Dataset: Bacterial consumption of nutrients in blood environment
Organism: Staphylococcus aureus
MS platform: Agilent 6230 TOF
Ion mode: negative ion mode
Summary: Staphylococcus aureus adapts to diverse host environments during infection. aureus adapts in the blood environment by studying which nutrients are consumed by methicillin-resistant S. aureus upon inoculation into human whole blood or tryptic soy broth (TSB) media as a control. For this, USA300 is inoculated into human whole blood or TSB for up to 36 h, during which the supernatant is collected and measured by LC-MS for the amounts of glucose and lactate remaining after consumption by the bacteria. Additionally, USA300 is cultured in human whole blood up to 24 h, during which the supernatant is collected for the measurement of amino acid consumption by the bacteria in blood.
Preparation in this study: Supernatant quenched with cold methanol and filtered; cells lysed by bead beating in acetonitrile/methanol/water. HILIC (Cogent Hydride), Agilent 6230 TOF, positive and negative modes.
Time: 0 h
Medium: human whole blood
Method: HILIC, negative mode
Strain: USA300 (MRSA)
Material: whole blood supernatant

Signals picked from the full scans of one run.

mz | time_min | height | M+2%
462.853 | 20.92 | 6.6e3 | -
1038.000 | 20.94 | 9.0e3 | -
360.884 | 20.94 | 6.6e3 | -
1035.766 | 20.96 | 7.0e3 | -
342.995 | 20.96 | 6.6e3 | -
290.935 | 20.97 | 9.5e3 | -
206.955 | 20.97 | 8.9e3 | -
550.859 | 20.97 | 8.7e3 | -
454.855 | 20.97 | 7.1e3 | -
524.829 | 20.99 | 6.4e3 | -
90.129 | 21.01 | 1.6e4 | -
209.957 | 21.04 | 1.9e4 | -
294.893 | 21.06 | 8.2e3 | -
446.881 | 21.06 | 7.2e3 | -
312.907 | 21.07 | 8.2e3 | -
346.911 | 21.11 | 1.1e4 | -
530.829 | 21.11 | 6.6e3 | -
206.960 | 21.11 | 6.4e3 | -
444.891 | 21.12 | 8.7e3 | -
221.956 | 21.12 | 7.5e3 | -
476.856 | 21.12 | 6.3e3 | -
1035.810 | 21.14 | 8.2e3 | -
436.877 | 21.14 | 7.5e3 | -
205.960 | 21.16 | 8.1e3 | -
460.864 | 21.16 | 6.5e3 | -
211.958 | 21.17 | 9.3e3 | -
322.921 | 21.17 | 7.8e3 | -
470.868 | 21.17 | 6.7e3 | -
168.980 | 21.19 | 9.7e3 | -
262.931 | 21.19 | 8.7e3 | -
456.862 | 21.22 | 6.2e3 | -
236.949 | 21.24 | 7.5e3 | -
284.945 | 21.24 | 7.3e3 | -
258.921 | 21.27 | 8.3e3 | -
276.925 | 21.29 | 8.6e3 | -
528.838 | 21.29 | 6.2e3 | -
90.129 | 21.31 | 1.6e4 | -
360.880 | 21.32 | 7.0e3 | -
456.868 | 21.32 | 6.5e3 | -
262.929 | 21.34 | 1.0e4 | -
374.906 | 21.34 | 7.8e3 | -
294.946 | 21.34 | 7.4e3 | -
308.924 | 21.36 | 8.7e3 | -
506.864 | 21.36 | 8.3e3 | -
466.869 | 21.37 | 7.5e3 | -
362.885 | 21.39 | 1.7e4 | -
294.893 | 21.41 | 7.8e3 | -
312.909 | 21.41 | 7.0e3 | -
452.858 | 21.41 | 7.0e3 | -
500.846 | 21.42 | 6.4e3 | -
346.908 | 21.44 | 1.1e4 | -
289.939 | 21.44 | 8.4e3 | -
443.899 | 21.44 | 7.1e3 | -
196.950 | 21.46 | 1.0e4 | -
322.924 | 21.46 | 7.1e3 | -
490.869 | 21.46 | 6.2e3 | -
444.893 | 21.47 | 7.9e3 | -
312.905 | 21.47 | 7.9e3 | -
462.852 | 21.47 | 6.5e3 | -
90.133 | 21.51 | 1.6e4 | -
1038.002 | 21.51 | 7.8e3 | -
356.914 | 21.52 | 1.1e4 | -
111.865 | 21.54 | 1.3e4 | -
354.928 | 21.54 | 8.0e3 | -
524.832 | 21.54 | 6.6e3 | -
209.958 | 21.56 | 1.7e4 | -
175.966 | 21.56 | 8.3e3 | -
231.954 | 21.57 | 7.0e3 | -
362.932 | 21.59 | 8.5e3 | -
468.866 | 21.59 | 6.7e3 | -
351.929 | 21.61 | 8.5e3 | -
354.919 | 21.61 | 7.8e3 | -
456.867 | 21.61 | 6.8e3 | -
137.007 | 21.62 | 9.1e3 | -
289.940 | 21.66 | 7.8e3 | -
346.905 | 21.67 | 1.0e4 | -
466.876 | 21.67 | 7.4e3 | -
498.842 | 21.67 | 6.6e3 | -
362.886 | 21.69 | 1.5e4 | -
338.902 | 21.69 | 6.5e3 | -
490.863 | 21.69 | 6.2e3 | -
90.135 | 21.71 | 1.6e4 | -
289.942 | 21.71 | 1.0e4 | -
240.934 | 21.71 | 9.2e3 | -
444.890 | 21.71 | 8.5e3 | -
550.855 | 21.71 | 8.4e3 | -
436.877 | 21.71 | 7.4e3 | -
452.857 | 21.71 | 7.2e3 | -
582.847 | 21.72 | 6.5e3 | -
290.937 | 21.76 | 9.3e3 | -
136.863 | 21.76 | 7.6e3 | -
284.951 | 21.76 | 6.3e3 | -
352.915 | 21.79 | 8.3e3 | -
474.872 | 21.79 | 6.2e3 | -
258.919 | 21.82 | 8.4e3 | -
211.958 | 21.84 | 9.2e3 | -
186.972 | 21.84 | 8.4e3 | -
490.869 | 21.87 | 6.5e3 | -
360.886 | 21.87 | 6.3e3 | -
582.839 | 21.89 | 6.2e3 | -
